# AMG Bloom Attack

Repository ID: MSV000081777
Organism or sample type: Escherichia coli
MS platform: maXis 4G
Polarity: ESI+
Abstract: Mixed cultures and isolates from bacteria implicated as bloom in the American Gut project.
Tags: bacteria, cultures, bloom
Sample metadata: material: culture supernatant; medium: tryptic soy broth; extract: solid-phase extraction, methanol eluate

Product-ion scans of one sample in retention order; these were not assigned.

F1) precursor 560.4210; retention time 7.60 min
picco 77.0605: 2; picco 87.0434: 4; picco 99.0793: 8; picco 101.0959: 7; picco 108.0865: 4
picco 115.0735: 6; picco 115.1108: 57; picco 117.0903: 100; picco 118.0940: 10; picco 133.0845: 2
picco 135.1007: 3; picco 137.1030: 2; picco 157.1225: 3; picco 173.1172: 2; picco 173.1540: 25
picco 175.1330: 45; picco 233.1742: 14; picco 234.1774: 2

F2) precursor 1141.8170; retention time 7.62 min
picco 1137.8623: 2; picco 1138.8655: 1; picco 1139.8639: 1; picco 1139.8790: 1; picco 1141.8156: 100

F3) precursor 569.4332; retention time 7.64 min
picco 81.0304: 59; picco 99.0795: 6; picco 101.0948: 15; picco 115.1115: 90; picco 116.1154: 6
picco 117.0906: 47; picco 173.1538: 100; picco 174.1561: 8; picco 175.1337: 14; picco 185.1350: 24
picco 214.1584: 6; picco 231.1962: 26; picco 233.1758: 9; picco 289.2396: 6; picco 311.2189: 6
picco 371.2408: 9; picco 429.2851: 7; picco 543.3927: 6

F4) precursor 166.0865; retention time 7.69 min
picco 104.0581: 17; picco 120.0818: 100; picco 124.0784: 14; picco 148.0923: 13

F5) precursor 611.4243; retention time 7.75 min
picco 81.0291: 3; picco 101.0911: 1; picco 115.1106: 4; picco 115.9615: 1; picco 117.0942: 3
picco 157.1204: 1; picco 173.1545: 5; picco 178.1256: 1; picco 185.1247: 1; picco 231.1998: 2
picco 300.0589: 1; picco 330.2376: 1; picco 487.3365: 1; picco 505.4004: 1; picco 524.5446: 1
picco 553.6246: 1; picco 600.4528: 1; picco 611.4229: 100

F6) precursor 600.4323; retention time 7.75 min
picco 81.0300: 78; picco 101.0949: 17; picco 115.1121: 100; picco 116.1155: 13; picco 117.0899: 43
picco 159.1366: 15; picco 173.1531: 92; picco 174.1563: 10; picco 175.1338: 13; picco 185.1328: 19
picco 214.1530: 15; picco 231.1936: 26; picco 289.2409: 8; picco 311.2227: 8; picco 369.2639: 8
picco 371.2406: 12; picco 427.3037: 7; picco 429.2806: 10

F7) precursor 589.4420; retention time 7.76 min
picco 87.0426: 8; picco 97.0630: 4; picco 99.0790: 13; picco 101.0942: 6; picco 108.0851: 4
picco 115.1112: 35; picco 117.0903: 100; picco 118.0958: 10; picco 135.0971: 6; picco 145.1254: 3
picco 157.1231: 4; picco 159.1373: 3; picco 173.1543: 40; picco 175.1318: 40; picco 233.1768: 11
picco 234.1810: 5; picco 347.2572: 4; picco 469.1750: 4

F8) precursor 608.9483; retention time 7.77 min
picco 81.0298: 64; picco 101.0968: 23; picco 115.1109: 100; picco 173.1534: 87; picco 185.1348: 49
picco 214.1553: 44; picco 231.1945: 41; picco 243.1761: 11; picco 272.1964: 15; picco 347.2758: 17
picco 371.2378: 9; picco 387.2400: 11; picco 429.2767: 10; picco 443.3014: 9; picco 543.3842: 14
picco 563.3805: 17; picco 605.3949: 12; picco 608.9504: 10

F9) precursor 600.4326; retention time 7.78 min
picco 81.0302: 79; picco 99.0814: 12; picco 101.0955: 19; picco 115.1112: 89; picco 116.1143: 8
picco 117.0905: 50; picco 173.1543: 100; picco 174.1542: 12; picco 175.1340: 13; picco 185.1344: 31
picco 214.1544: 14; picco 231.1957: 36; picco 233.1756: 10; picco 289.2396: 10; picco 369.2641: 7
picco 371.2423: 12; picco 429.2856: 9; picco 445.3120: 8

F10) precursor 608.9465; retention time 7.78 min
picco 81.0306: 41; picco 99.0800: 18; picco 101.0953: 12; picco 115.1114: 100; picco 117.0912: 30
picco 173.1543: 83; picco 174.1572: 12; picco 175.1341: 7; picco 185.1344: 28; picco 214.1556: 34
picco 231.1929: 39; picco 233.1733: 7; picco 243.1785: 21; picco 313.1968: 6; picco 369.2601: 7
picco 429.2836: 12; picco 447.2900: 7; picco 487.3305: 7

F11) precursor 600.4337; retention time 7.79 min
picco 81.0303: 67; picco 101.0956: 10; picco 115.1110: 95; picco 116.1146: 6; picco 117.0905: 41
picco 173.1534: 100; picco 174.1561: 12; picco 175.1340: 15; picco 185.1349: 22; picco 214.1554: 10
picco 231.1957: 33; picco 232.2002: 6; picco 233.1757: 13; picco 289.2386: 8; picco 369.2618: 7
picco 371.2419: 11; picco 429.2800: 14; picco 487.3281: 6

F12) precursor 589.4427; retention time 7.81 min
picco 87.0436: 4; picco 99.0788: 9; picco 101.0953: 8; picco 108.0838: 3; picco 115.0751: 11
picco 115.1108: 65; picco 116.1122: 4; picco 117.0904: 100; picco 118.0947: 15; picco 135.1039: 3
picco 157.1228: 6; picco 173.1543: 35; picco 174.1582: 7; picco 175.1327: 48; picco 176.1361: 7
picco 233.1751: 12; picco 234.1806: 4; picco 291.2184: 5

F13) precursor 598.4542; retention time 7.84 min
picco 81.0297: 64; picco 99.0796: 7; picco 101.0955: 14; picco 115.1113: 90; picco 117.0906: 50
picco 173.1536: 100; picco 174.1567: 8; picco 175.1332: 19; picco 185.1333: 27; picco 214.1554: 17
picco 231.1956: 27; picco 233.1749: 10; picco 289.2369: 8; picco 311.2206: 6; picco 369.2598: 7
picco 371.2412: 9; picco 387.2789: 6; picco 429.2823: 12

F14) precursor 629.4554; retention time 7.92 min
picco 81.0286: 48; picco 101.0950: 33; picco 115.1112: 100; picco 117.0908: 27; picco 159.1356: 15
picco 173.1522: 88; picco 174.1582: 9; picco 175.1330: 20; picco 185.1355: 28; picco 214.1560: 27
picco 231.1939: 34; picco 233.1743: 17; picco 243.1729: 14; picco 311.2103: 11; picco 347.2929: 9
picco 369.2682: 9; picco 429.2756: 13; picco 543.4103: 12

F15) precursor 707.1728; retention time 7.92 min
picco 130.0959: 4; picco 223.0621: 5; picco 227.0325: 5; picco 297.0803: 6; picco 299.0845: 7
picco 319.1028: 4; picco 341.0021: 5; picco 344.0005: 4; picco 356.0672: 5; picco 372.1069: 6
picco 373.0994: 6; picco 374.0955: 8; picco 430.0985: 4; picco 447.1174: 6; picco 640.4562: 9
picco 704.4431: 4; picco 705.4747: 18; picco 707.1719: 100

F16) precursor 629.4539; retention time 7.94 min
picco 81.0301: 67; picco 99.0786: 10; picco 101.0950: 11; picco 115.1116: 100; picco 117.0895: 34
picco 173.1539: 84; picco 174.1550: 13; picco 175.1353: 10; picco 185.1340: 29; picco 214.1519: 14
picco 231.1971: 33; picco 233.1757: 13; picco 289.2372: 9; picco 311.2169: 8; picco 369.2603: 11
picco 371.2367: 8; picco 387.2719: 10; picco 429.2807: 13

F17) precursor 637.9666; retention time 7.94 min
picco 81.0296: 52; picco 101.0935: 9; picco 115.1097: 99; picco 117.0902: 28; picco 173.1531: 100
picco 174.1581: 9; picco 185.1339: 12; picco 186.1205: 8; picco 214.1562: 46; picco 231.1968: 27
picco 233.1758: 8; picco 243.1799: 25; picco 272.1947: 12; picco 289.2355: 21; picco 311.2217: 14
picco 347.2735: 11; picco 369.2550: 10; picco 561.3586: 9

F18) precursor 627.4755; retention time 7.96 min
picco 81.0303: 66; picco 99.0798: 11; picco 101.0952: 19; picco 115.1113: 88; picco 116.1142: 7
picco 117.0905: 41; picco 159.1387: 8; picco 173.1542: 100; picco 174.1576: 9; picco 175.1331: 21
picco 185.1331: 22; picco 214.1564: 17; picco 231.1960: 32; picco 233.1761: 16; picco 289.2403: 10
picco 311.2232: 8; picco 347.2784: 8; picco 371.2388: 11

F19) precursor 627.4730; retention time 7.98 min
picco 81.0301: 55; picco 101.0959: 14; picco 115.1109: 91; picco 116.1138: 7; picco 117.0903: 50
picco 173.1540: 100; picco 174.1567: 14; picco 175.1336: 16; picco 185.1344: 27; picco 214.1547: 16
picco 231.1962: 34; picco 233.1754: 16; picco 289.2369: 8; picco 311.2157: 8; picco 369.2612: 9
picco 371.2405: 13; picco 429.2833: 10; picco 487.3301: 9

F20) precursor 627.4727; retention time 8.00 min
picco 81.0302: 64; picco 101.0955: 13; picco 115.1110: 85; picco 116.1133: 7; picco 117.0902: 44
picco 173.1533: 100; picco 174.1537: 11; picco 175.1319: 17; picco 185.1348: 27; picco 214.1564: 16
picco 231.1966: 25; picco 233.1741: 12; picco 289.2382: 8; picco 311.2202: 9; picco 369.2605: 9
picco 371.2396: 8; picco 427.2990: 7; picco 429.2787: 12

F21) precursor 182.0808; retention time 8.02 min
picco 109.0996: 8; picco 122.0507: 8; picco 123.0453: 12; picco 138.0611: 16; picco 138.0796: 11
picco 153.1356: 32; picco 154.0526: 11; picco 155.1190: 37; picco 156.1068: 8; picco 163.0554: 14
picco 163.0856: 15; picco 164.0694: 38; picco 182.0820: 100

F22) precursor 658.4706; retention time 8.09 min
picco 81.0299: 48; picco 101.0952: 12; picco 115.1105: 58; picco 117.0896: 27; picco 118.0891: 8
picco 159.1394: 8; picco 173.1543: 100; picco 174.1563: 15; picco 175.1336: 14; picco 185.1336: 24
picco 214.1563: 7; picco 231.1956: 32; picco 232.2048: 16; picco 233.1714: 10; picco 272.1996: 10
picco 289.2391: 8; picco 369.2656: 12; picco 429.2809: 12

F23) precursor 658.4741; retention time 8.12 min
picco 81.0300: 88; picco 101.0956: 12; picco 115.0750: 9; picco 115.1108: 95; picco 116.1150: 11
picco 117.0903: 30; picco 173.1532: 100; picco 174.1559: 12; picco 175.1343: 15; picco 185.1363: 32
picco 214.1573: 20; picco 231.1962: 45; picco 233.1748: 13; picco 289.2363: 9; picco 311.2180: 12
picco 369.2621: 15; picco 371.2388: 14; picco 429.2776: 10

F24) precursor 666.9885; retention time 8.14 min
picco 81.0299: 46; picco 99.0790: 8; picco 101.0947: 9; picco 115.0749: 9; picco 115.1108: 100
picco 116.1161: 13; picco 117.0906: 26; picco 173.1546: 96; picco 174.1557: 8; picco 175.1335: 12
picco 185.1338: 48; picco 214.1558: 52; picco 231.1944: 29; picco 243.1743: 19; picco 272.1989: 11
picco 347.2830: 19; picco 371.2361: 11; picco 487.3264: 13

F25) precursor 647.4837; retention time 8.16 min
picco 87.0435: 4; picco 99.0796: 12; picco 101.0952: 9; picco 108.0838: 3; picco 115.0749: 10
picco 115.1109: 63; picco 116.1146: 5; picco 117.0901: 100; picco 118.0933: 8; picco 157.1230: 3
picco 159.1370: 3; picco 173.1538: 36; picco 174.1561: 6; picco 175.1326: 45; picco 176.1361: 3
picco 233.1747: 18; picco 234.1790: 3; picco 291.2175: 5

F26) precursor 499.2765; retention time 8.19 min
picco 116.0662: 6; picco 162.9088: 6; picco 163.0032: 5; picco 163.9060: 7; picco 164.9035: 7
picco 176.9956: 4; picco 184.8926: 7; picco 214.9921: 4; picco 243.9212: 7; picco 280.8466: 4
picco 284.8203: 10; picco 295.2198: 7; picco 437.9790: 4; picco 466.3604: 5; picco 484.5007: 5
picco 497.2369: 5; picco 497.2770: 6; picco 499.2792: 100

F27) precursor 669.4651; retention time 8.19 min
picco 81.0309: 2; picco 101.0953: 1; picco 115.1108: 3; picco 117.0903: 1; picco 173.1541: 3
picco 174.1567: 1; picco 185.1335: 2; picco 214.1558: 3; picco 231.1988: 1; picco 243.1763: 1
picco 369.2561: 1; picco 371.2432: 1; picco 669.4651: 100

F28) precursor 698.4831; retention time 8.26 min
picco 81.0287: 4; picco 101.0952: 1; picco 115.0728: 1; picco 115.1097: 3; picco 117.0892: 3
picco 173.1526: 3; picco 177.1348: 1; picco 185.1344: 4; picco 214.1602: 3; picco 231.1996: 1
picco 232.1983: 1; picco 233.1693: 1; picco 243.1760: 1; picco 272.1976: 1; picco 505.3414: 1
picco 696.0212: 1; picco 696.5137: 1; picco 698.4855: 100

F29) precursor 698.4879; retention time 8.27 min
picco 81.0294: 2; picco 101.0957: 1; picco 115.1102: 3; picco 116.1119: 1; picco 117.0899: 1
picco 173.1534: 6; picco 174.1566: 1; picco 175.1348: 1; picco 185.1349: 4; picco 214.1573: 3
picco 231.1963: 2; picco 243.1781: 2; picco 272.1980: 1; picco 289.2407: 1; picco 301.2235: 1
picco 429.2838: 1; picco 487.3200: 1; picco 698.4874: 100

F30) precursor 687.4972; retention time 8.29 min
picco 81.0301: 64; picco 99.0784: 7; picco 101.0955: 14; picco 115.0767: 8; picco 115.1111: 70
picco 117.0895: 36; picco 173.1534: 100; picco 175.1360: 17; picco 185.1342: 42; picco 214.1552: 27
picco 231.1955: 36; picco 233.1755: 16; picco 243.1776: 8; picco 347.2800: 7; picco 369.2614: 9
picco 371.2380: 14; picco 427.3074: 8; picco 429.2866: 13

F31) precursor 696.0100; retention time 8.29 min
picco 81.0302: 38; picco 101.0966: 12; picco 115.1106: 75; picco 117.0905: 34; picco 159.1364: 19
picco 173.1552: 100; picco 175.1340: 11; picco 185.1337: 56; picco 214.1552: 100; picco 231.1941: 25
picco 233.1773: 11; picco 243.1749: 25; picco 272.1985: 13; picco 289.2440: 10; picco 301.2206: 10
picco 429.2733: 10; picco 603.4123: 10; picco 696.0069: 15

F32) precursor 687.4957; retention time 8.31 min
picco 81.0303: 71; picco 101.0955: 14; picco 115.1110: 80; picco 117.0897: 43; picco 173.1538: 100
picco 174.1561: 12; picco 175.1331: 15; picco 185.1351: 38; picco 214.1561: 20; picco 231.1956: 33
picco 232.1986: 10; picco 233.1749: 12; picco 289.2401: 11; picco 369.2617: 9; picco 371.2411: 8
picco 429.2826: 13; picco 485.3469: 7; picco 543.3828: 7

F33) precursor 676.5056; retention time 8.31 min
picco 75.0421: 2; picco 87.0419: 4; picco 99.0792: 9; picco 101.0951: 11; picco 115.0743: 14
picco 115.1111: 49; picco 116.1156: 4; picco 117.0904: 100; picco 118.0952: 4; picco 135.1012: 5
picco 157.1185: 3; picco 173.1523: 34; picco 174.1575: 6; picco 175.1327: 37; picco 176.1364: 5
picco 233.1746: 17; picco 234.1782: 6; picco 291.2188: 4

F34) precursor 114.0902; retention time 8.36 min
picco 74.9369: 5; picco 98.0253: 8; picco 100.0068: 8; picco 100.0566: 14; picco 109.0113: 12
picco 111.0136: 9; picco 114.0905: 100

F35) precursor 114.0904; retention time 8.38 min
picco 79.0565: 15; picco 86.9911: 6; picco 100.0055: 17; picco 105.9426: 7; picco 111.0135: 8
picco 114.0907: 100

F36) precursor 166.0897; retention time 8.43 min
picco 108.0829: 6; picco 120.0810: 100; picco 121.0878: 5; picco 122.0822: 4; picco 123.0946: 7
picco 124.0863: 38; picco 125.0798: 4; picco 131.0497: 5; picco 134.0797: 4; picco 138.0800: 4
picco 139.1209: 9; picco 147.0886: 7; picco 149.0820: 3

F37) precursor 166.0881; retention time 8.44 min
picco 79.0547: 8; picco 84.0390: 3; picco 92.0499: 3; picco 103.0527: 14; picco 107.0472: 4
picco 120.0792: 100; picco 121.0758: 3; picco 122.0835: 9; picco 124.0866: 25; picco 125.0715: 3
picco 125.0951: 4; picco 125.1363: 5; picco 134.0803: 4; picco 139.1268: 6; picco 147.0916: 4
picco 149.0719: 4; picco 164.1040: 5; picco 166.0883: 19

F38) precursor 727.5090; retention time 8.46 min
picco 81.0303: 3; picco 115.1110: 4; picco 117.0905: 1; picco 173.1535: 4; picco 185.1348: 3
picco 214.1558: 4; picco 231.1959: 1; picco 233.1754: 1; picco 243.1766: 1; picco 272.2000: 1
picco 725.0349: 1; picco 725.5276: 1; picco 727.5090: 100

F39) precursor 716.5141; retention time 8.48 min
picco 81.0297: 55; picco 101.0956: 16; picco 115.1110: 72; picco 117.0904: 39; picco 173.1531: 100
picco 175.1330: 13; picco 185.1340: 43; picco 214.1560: 36; picco 231.1955: 25; picco 232.1988: 7
picco 233.1739: 12; picco 243.1737: 9; picco 289.2380: 9; picco 369.2612: 9; picco 371.2426: 9
picco 429.2832: 8; picco 485.3423: 7; picco 487.3209: 7

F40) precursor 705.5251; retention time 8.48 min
picco 99.0794: 6; picco 101.0941: 10; picco 108.0846: 3; picco 115.0756: 8; picco 115.1106: 49
picco 116.1135: 6; picco 117.0901: 100; picco 118.0931: 8; picco 157.1212: 6; picco 173.1531: 34
picco 174.1445: 4; picco 175.1326: 39; picco 176.1371: 4; picco 231.1977: 4; picco 233.1764: 19
picco 234.1735: 3; picco 291.2173: 4; picco 349.2561: 3

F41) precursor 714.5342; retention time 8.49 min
picco 81.0301: 66; picco 101.0949: 12; picco 115.1107: 87; picco 117.0901: 42; picco 173.1531: 100
picco 174.1564: 13; picco 175.1329: 15; picco 185.1347: 44; picco 214.1565: 26; picco 231.1950: 30
picco 233.1755: 10; picco 243.1756: 8; picco 311.2190: 11; picco 347.2781: 7; picco 369.2597: 9
picco 371.2406: 9; picco 429.2822: 9; picco 543.3906: 8

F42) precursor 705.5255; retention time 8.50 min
picco 87.0432: 6; picco 99.0787: 11; picco 101.0943: 8; picco 115.0744: 12; picco 115.1110: 67
picco 116.1130: 6; picco 117.0902: 100; picco 118.0926: 9; picco 137.1079: 4; picco 145.1216: 5
picco 173.1529: 61; picco 174.1570: 8; picco 175.1329: 40; picco 176.1357: 6; picco 231.1958: 6
picco 233.1742: 21; picco 234.1776: 4; picco 291.2154: 4

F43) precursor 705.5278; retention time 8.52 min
picco 77.0580: 3; picco 87.0439: 4; picco 99.0796: 12; picco 101.0952: 10; picco 115.0748: 13
picco 115.1108: 59; picco 116.1134: 5; picco 117.0901: 100; picco 118.0933: 4; picco 135.0992: 3
picco 157.1229: 5; picco 173.1537: 47; picco 174.1578: 7; picco 175.1330: 46; picco 176.1374: 4
picco 231.1944: 3; picco 233.1755: 19; picco 291.2164: 4

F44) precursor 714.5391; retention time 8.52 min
picco 81.0301: 53; picco 99.0798: 8; picco 101.0946: 11; picco 115.1114: 85; picco 117.0905: 42
picco 173.1541: 100; picco 174.1583: 11; picco 175.1331: 19; picco 185.1349: 55; picco 214.1550: 37
picco 231.1960: 31; picco 233.1754: 13; picco 243.1783: 9; picco 289.2381: 8; picco 369.2621: 8
picco 371.2412: 10; picco 429.2814: 10; picco 487.3254: 10

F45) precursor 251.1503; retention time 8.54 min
picco 82.0552: 8; picco 86.0961: 14; picco 98.0604: 7; picco 110.0693: 25; picco 122.0724: 16
picco 128.1185: 8; picco 130.0668: 9; picco 143.0740: 9; picco 156.0682: 9; picco 165.8090: 11
picco 166.0620: 12; picco 177.0805: 7; picco 178.1353: 12; picco 195.1015: 7; picco 211.1465: 8
picco 211.2235: 9; picco 235.1260: 9; picco 251.1516: 100

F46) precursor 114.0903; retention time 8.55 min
picco 93.9551: 4; picco 107.9923: 9; picco 109.0087: 5; picco 112.0738: 7; picco 114.0905: 100

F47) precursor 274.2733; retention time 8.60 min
picco 93.0617: 12; picco 100.0765: 11; picco 106.9476: 8; picco 120.0778: 9; picco 136.0742: 12
picco 144.0749: 12; picco 232.0816: 7; picco 248.9184: 8; picco 254.2448: 5; picco 259.1432: 30
picco 274.2757: 100

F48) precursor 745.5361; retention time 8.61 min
picco 81.0303: 75; picco 82.0321: 8; picco 101.0951: 22; picco 115.1112: 83; picco 117.0901: 36
picco 173.1535: 100; picco 174.1554: 12; picco 175.1325: 20; picco 185.1355: 52; picco 214.1547: 70
picco 231.1948: 58; picco 233.1751: 19; picco 243.1721: 17; picco 272.1950: 10; picco 289.2274: 9
picco 347.2810: 8; picco 371.2427: 11; picco 429.2861: 11

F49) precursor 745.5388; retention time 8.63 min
picco 81.0298: 47; picco 101.0951: 17; picco 115.1109: 93; picco 117.0905: 38; picco 173.1536: 100
picco 174.1563: 10; picco 175.1286: 14; picco 185.1335: 52; picco 214.1561: 44; picco 231.1958: 48
picco 233.1740: 17; picco 243.1768: 27; picco 289.2368: 12; picco 369.2620: 15; picco 371.2428: 17
picco 387.2699: 11; picco 429.2841: 14; picco 487.3234: 10

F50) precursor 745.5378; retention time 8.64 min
picco 81.0303: 61; picco 99.0797: 8; picco 101.0948: 13; picco 115.1110: 79; picco 117.0905: 33
picco 173.1533: 100; picco 174.1575: 13; picco 175.1319: 10; picco 185.1335: 51; picco 214.1560: 46
picco 231.1958: 30; picco 233.1742: 15; picco 243.1775: 14; picco 289.2392: 11; picco 311.2203: 9
picco 369.2628: 10; picco 429.2838: 11; picco 487.3248: 11

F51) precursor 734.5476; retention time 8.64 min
picco 87.0436: 4; picco 99.0794: 9; picco 101.0953: 13; picco 115.0758: 4; picco 115.1110: 70
picco 116.0782: 3; picco 117.0900: 100; picco 118.0934: 8; picco 157.1194: 5; picco 159.1378: 3
picco 173.1544: 44; picco 174.1419: 6; picco 175.1325: 63; picco 176.1355: 8; picco 231.1948: 12
picco 233.1756: 21; picco 234.1770: 4; picco 291.2195: 8

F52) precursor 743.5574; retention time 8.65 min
picco 81.0298: 55; picco 101.0953: 11; picco 115.1107: 79; picco 116.1118: 7; picco 117.0897: 36
picco 173.1542: 100; picco 174.1560: 10; picco 175.1329: 12; picco 185.1343: 49; picco 214.1542: 27
picco 231.1949: 28; picco 233.1758: 11; picco 243.1768: 12; picco 289.2381: 9; picco 347.2796: 7
picco 369.2610: 14; picco 371.2427: 10; picco 429.2837: 14

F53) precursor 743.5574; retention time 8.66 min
picco 81.0302: 58; picco 99.0800: 8; picco 101.0955: 15; picco 115.1107: 90; picco 116.1148: 9
picco 117.0900: 55; picco 173.1530: 100; picco 174.1532: 12; picco 175.1331: 10; picco 185.1336: 45
picco 214.1539: 41; picco 231.1942: 36; picco 233.1738: 15; picco 243.1752: 16; picco 289.2344: 11
picco 369.2638: 8; picco 371.2388: 8; picco 429.2837: 11

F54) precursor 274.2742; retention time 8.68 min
picco 88.0757: 6; picco 97.0982: 4; picco 154.0668: 3; picco 200.1017: 3; picco 212.2289: 6
picco 233.1275: 4; picco 255.2197: 4; picco 256.2499: 3; picco 257.2587: 3; picco 269.8843: 7
picco 274.2748: 100

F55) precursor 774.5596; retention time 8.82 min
picco 81.0303: 54; picco 101.0953: 12; picco 115.1109: 74; picco 116.1147: 7; picco 117.0909: 37
picco 173.1542: 100; picco 174.1576: 10; picco 175.1299: 11; picco 185.1348: 58; picco 214.1567: 51
picco 231.1948: 27; picco 233.1749: 15; picco 243.1779: 21; picco 347.2811: 7; picco 369.2603: 7
picco 371.2389: 7; picco 429.2821: 13; picco 771.6794: 8

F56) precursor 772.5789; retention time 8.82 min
picco 81.0305: 52; picco 101.0950: 17; picco 115.1108: 92; picco 117.0908: 42; picco 173.1539: 100
picco 174.1569: 13; picco 175.1317: 20; picco 185.1338: 50; picco 197.0124: 15; picco 213.0078: 13
picco 214.1554: 37; picco 231.1971: 30; picco 233.1764: 19; picco 387.2699: 12; picco 429.2830: 13
picco 487.3277: 15; picco 769.6810: 17; picco 770.6727: 13

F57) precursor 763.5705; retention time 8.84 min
picco 87.0430: 5; picco 99.0797: 11; picco 101.0967: 11; picco 115.0745: 13; picco 115.1115: 59
picco 116.1153: 9; picco 117.0906: 100; picco 118.0951: 6; picco 157.1205: 3; picco 173.1537: 63
picco 174.1535: 5; picco 175.1335: 45; picco 176.1333: 5; picco 197.0143: 7; picco 231.1959: 7
picco 233.1756: 36; picco 234.1771: 6; picco 291.2220: 7

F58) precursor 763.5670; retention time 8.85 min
picco 87.0435: 5; picco 99.0780: 10; picco 101.0960: 13; picco 115.0748: 10; picco 115.1113: 57
picco 116.1154: 5; picco 117.0904: 100; picco 118.0925: 4; picco 157.1216: 5; picco 173.1544: 46
picco 174.1558: 5; picco 175.1330: 50; picco 176.1345: 6; picco 197.0118: 4; picco 231.1955: 8
picco 233.1764: 23; picco 234.1772: 5; picco 291.2198: 4

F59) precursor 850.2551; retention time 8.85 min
picco 149.0431: 22; picco 223.0639: 40; picco 224.0670: 15; picco 225.0413: 26; picco 267.0024: 17
picco 281.0521: 18; picco 285.0139: 31; picco 297.0804: 20; picco 299.0584: 48; picco 300.0619: 21
picco 355.0695: 98; picco 356.0667: 15; picco 359.0271: 29; picco 371.1013: 100; picco 372.1038: 25
picco 429.0905: 24; picco 445.1194: 53; picco 504.1055: 17

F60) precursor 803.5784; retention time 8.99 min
picco 81.0301: 74; picco 101.0945: 18; picco 115.1112: 90; picco 117.0902: 39; picco 173.1527: 100
picco 174.1585: 15; picco 175.1320: 11; picco 185.1338: 73; picco 214.1555: 70; picco 231.1954: 39
picco 233.1729: 14; picco 243.1755: 26; picco 272.1984: 10; picco 289.2376: 9; picco 347.2788: 7
picco 429.2804: 14; picco 487.3228: 9; picco 543.3886: 7
